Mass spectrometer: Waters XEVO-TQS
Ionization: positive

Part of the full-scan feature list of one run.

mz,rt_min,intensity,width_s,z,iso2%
276.928,17.64,7.5e7,48,-,-
151.036,17.64,2.8e7,63,-,-
68.872,17.64,2.8e7,56,-,-
151.228,17.64,2.7e7,68,-,-
146.809,17.64,2.7e7,103,-,-
150.652,17.64,2.5e7,62,-,-
135.603,17.64,2.5e7,61,-,-
135.090,17.64,2.1e7,43,-,-
107.041,17.64,2.0e7,60,-,-
134.898,17.64,2.0e7,63,-,-
68.551,17.64,1.9e7,70,-,-
95.193,17.66,3.4e7,54,-,-
95.129,17.66,3.4e7,59,-,-
81.232,17.66,2.5e7,53,-,-
80.656,17.66,2.3e7,54,-,-
163.203,17.66,2.0e7,46,-,-
179.020,17.66,1.9e7,42,-,-
94.873,17.68,3.2e7,58,-,-
147.194,17.68,2.6e7,81,-,-
277.312,17.69,8.1e7,47,-,-
277.504,17.69,6.6e7,44,-,-
279.041,17.69,2.9e7,620,-,-
277.696,17.69,2.8e7,48,-,-
278.080,17.69,2.4e7,37,-,-
121.194,17.69,2.3e7,65,-,-
97.178,17.69,2.2e7,70,-,-
179.148,17.69,2.1e7,49,-,-
123.115,17.69,2.1e7,76,-,-
108.962,17.69,2.1e7,40,-,-
135.154,17.69,2.1e7,56,-,-
130.031,17.69,2.0e7,30,-,-
177.035,17.69,2.0e7,80,-,-
278.401,17.69,1.9e7,32,-,-
276.992,17.71,7.5e7,46,-,-
147.001,17.71,2.7e7,91,-,-
147.130,17.71,2.7e7,92,-,-
147.065,17.71,2.6e7,82,-,-
146.745,17.71,2.5e7,129,-,-
135.026,17.71,2.3e7,61,-,-
291.143,17.71,2.3e7,45,-,-
278.144,17.71,2.2e7,36,-,-
278.016,17.71,2.1e7,40,-,-
291.079,17.71,2.1e7,42,-,-
178.956,17.71,1.9e7,41,-,-
129.967,17.71,1.9e7,37,-,-
95.001,17.73,3.8e7,57,-,-
293.256,17.73,3.4e7,74,-,-
124.972,17.73,2.8e7,41,-,-
146.873,17.73,2.7e7,118,-,-
125.036,17.73,2.6e7,44,-,-
124.908,17.73,2.5e7,47,-,-
125.164,17.73,2.4e7,49,-,-
121.130,17.73,2.4e7,62,-,-
121.066,17.73,2.4e7,61,-,-
124.780,17.73,2.3e7,43,-,-
125.292,17.73,2.2e7,44,-,-
122.923,17.73,2.2e7,79,-,-
291.335,17.73,2.2e7,36,-,-
97.242,17.73,2.1e7,74,-,-
96.986,17.73,2.1e7,66,-,-
120.809,17.73,2.1e7,68,-,-
124.716,17.73,2.1e7,35,-,-
134.962,17.73,2.0e7,50,-,-
134.834,17.73,2.0e7,56,-,-
106.977,17.73,2.0e7,57,-,-
134.770,17.73,1.9e7,58,-,-
123.051,17.73,1.9e7,590,-,-
94.745,17.75,2.8e7,57,-,-
125.100,17.75,2.6e7,43,-,-
94.681,17.75,2.6e7,60,-,-
125.228,17.75,2.6e7,50,-,-
124.844,17.75,2.4e7,43,-,-
120.873,17.75,2.3e7,74,-,-
120.938,17.75,2.2e7,68,-,-
291.271,17.75,2.2e7,41,-,-
291.015,17.75,2.2e7,39,-,-
94.617,17.75,2.2e7,60,-,-
125.356,17.75,2.1e7,32,-,-
147.322,17.75,2.1e7,81,-,-
135.282,17.75,2.1e7,43,-,-
163.139,17.75,2.1e7,43,-,-
94.937,17.76,3.4e7,52,-,-
89.301,17.76,2.5e7,457,-,-
69.256,17.76,2.3e7,70,-,-
129.903,17.76,1.9e7,92,-,-
150.972,17.78,3.1e7,61,-,-
89.173,17.78,3.1e7,460,-,-
88.725,17.78,3.0e7,186,-,-
88.853,17.78,2.9e7,459,-,-
69.000,17.78,2.9e7,77,-,-
68.616,17.78,2.3e7,60,-,-
96.858,17.78,2.2e7,73,-,-
69.896,17.78,2.1e7,38,-,-
69.960,17.78,2.1e7,34,-,-
162.819,17.78,2.0e7,44,-,-
163.331,17.78,2.0e7,25,-,-
69.640,17.78,2.0e7,35,-,-
69.128,17.80,2.7e7,70,-,-
89.045,17.81,3.5e7,461,-,-
88.917,17.81,3.5e7,142,-,-
88.789,17.81,3.3e7,176,-,-
146.937,17.81,2.8e7,95,-,-
70.089,17.81,2.1e7,38,-,-
69.832,17.81,2.0e7,35,-,-
88.981,17.83,3.2e7,471,-,-
146.681,17.83,2.2e7,592,-,-
277.760,17.83,2.1e7,46,-,-
69.768,17.83,2.1e7,33,-,-
70.024,17.83,2.1e7,32,-,-
69.704,17.83,1.9e7,34,-,-
89.109,17.85,3.3e7,147,-,-
290.951,17.85,2.1e7,34,-,-
292.872,17.86,3.0e7,69,-,-
88.661,17.88,2.6e7,119,-,-
291.207,17.88,2.3e7,36,-,-
152.060,17.88,2.2e7,36,-,-
174.986,17.90,3.1e7,35,-,-
135.667,17.90,2.8e7,62,-,-
174.602,17.90,2.4e7,21,-,-
146.617,17.90,2.3e7,171,-,-
174.538,17.90,2.2e7,18,-,-
163.075,17.90,2.2e7,50,-,-
129.711,17.90,2.0e7,27,-,-
175.370,17.90,2.0e7,18,-,-
130.223,17.90,1.9e7,31,-,-
173.961,17.90,1.9e7,21,-,-
175.114,17.91,3.3e7,28,-,-
175.242,17.91,2.8e7,34,-,-
175.306,17.91,2.3e7,42,-,-
139.189,17.91,2.3e7,30,-,-
151.804,17.91,2.3e7,33,-,-
88.597,17.91,2.3e7,527,-,-
152.189,17.91,2.1e7,34,-,-
151.740,17.91,2.1e7,31,-,-
151.932,17.91,2.0e7,34,-,-
162.883,17.91,1.9e7,39,-,-
175.178,17.93,3.0e7,28,-,-
174.666,17.93,2.7e7,26,-,-
138.997,17.93,2.4e7,35,-,-
138.869,17.93,2.2e7,38,-,-
89.237,17.95,3.2e7,450,-,-
174.858,17.95,3.0e7,36,-,-
174.730,17.95,2.9e7,30,-,-
139.125,17.95,2.5e7,34,-,-
138.804,17.95,2.2e7,53,-,-
139.061,17.95,2.1e7,55,-,-
162.947,17.95,2.0e7,40,-,-
88.533,17.95,2.0e7,39,-,-
175.050,17.96,3.2e7,31,-,-
174.794,17.96,2.9e7,29,-,-
292.808,17.96,2.9e7,69,-,-
151.996,17.96,2.4e7,34,-,-
152.124,17.96,2.2e7,33,-,-
138.933,17.96,2.2e7,59,-,-
130.159,17.96,2.1e7,81,-,-
151.868,17.96,2.0e7,35,-,-
138.740,17.96,2.0e7,42,-,-
163.011,17.96,2.0e7,45,-,-
174.922,17.98,3.2e7,25,-,-
292.744,18.00,2.4e7,71,-,-
164.804,18.43,2.1e7,8,-,-
164.932,18.43,2.0e7,10,-,-
164.676,18.43,2.0e7,9,-,-
164.996,18.45,2.1e7,10,-,-
165.060,18.45,2.0e7,10,-,-
164.868,18.45,2.0e7,11,-,-
99.868,18.48,3.3e7,18,-,-
83.025,18.48,2.6e7,24,-,-
82.897,18.48,2.4e7,25,-,-
182.606,18.50,4.5e7,21,-,-
100.060,18.50,3.5e7,20,-,-
100.252,18.50,3.5e7,20,-,-
100.188,18.50,3.5e7,20,-,-
100.316,18.50,3.1e7,22,-,-
83.153,18.50,2.5e7,30,-,-
99.676,18.50,2.4e7,20,-,-
83.217,18.50,2.4e7,34,-,-
182.862,18.50,2.0e7,19,-,-
182.222,18.51,1.3e8,20,-,-
182.158,18.51,1.3e8,20,-,-
182.094,18.51,1.3e8,20,-,-
182.286,18.51,1.3e8,19,-,-
182.350,18.51,1.3e8,19,-,-
181.966,18.51,1.3e8,19,-,-
182.414,18.51,1.3e8,18,-,-
181.902,18.51,1.2e8,18,-,-
181.838,18.51,1.2e8,18,-,-
182.478,18.51,1.2e8,17,-,-
181.710,18.51,9.3e7,19,-,-
182.542,18.51,7.9e7,19,-,-
99.996,18.51,3.4e7,19,-,-
182.670,18.51,3.1e7,20,-,-
99.804,18.51,2.9e7,19,-,-
99.740,18.51,2.9e7,18,-,-
82.961,18.51,2.6e7,97,-,-
183.375,18.51,2.5e7,16,-,-
183.118,18.51,2.3e7,20,-,-
183.439,18.51,2.3e7,14,-,-
183.311,18.51,2.3e7,22,-,-
82.769,18.51,2.2e7,26,-,-
99.612,18.51,2.2e7,16,-,-
182.926,18.51,2.1e7,22,-,-
182.734,18.51,2.0e7,19,-,-
182.030,18.53,1.3e8,19,-,-
181.774,18.53,1.1e8,18,-,-
100.124,18.53,3.6e7,20,-,-
183.246,18.53,2.6e7,16,-,-
183.182,18.53,2.6e7,18,-,-
82.833,18.53,2.4e7,20,-,-
183.054,18.53,2.3e7,21,-,-
83.281,18.53,2.3e7,29,-,-
182.990,18.53,2.3e7,21,-,-
82.705,18.53,2.2e7,32,-,-
83.089,18.55,2.8e7,18,-,-
181.646,18.56,5.1e7,19,-,-
59.201,18.98,4.5e7,47,-,-
59.073,19.08,4.9e7,46,-,-
58.625,19.08,3.3e7,60,-,-
58.753,19.10,4.5e7,63,-,-
59.265,19.15,4.2e7,59,-,-
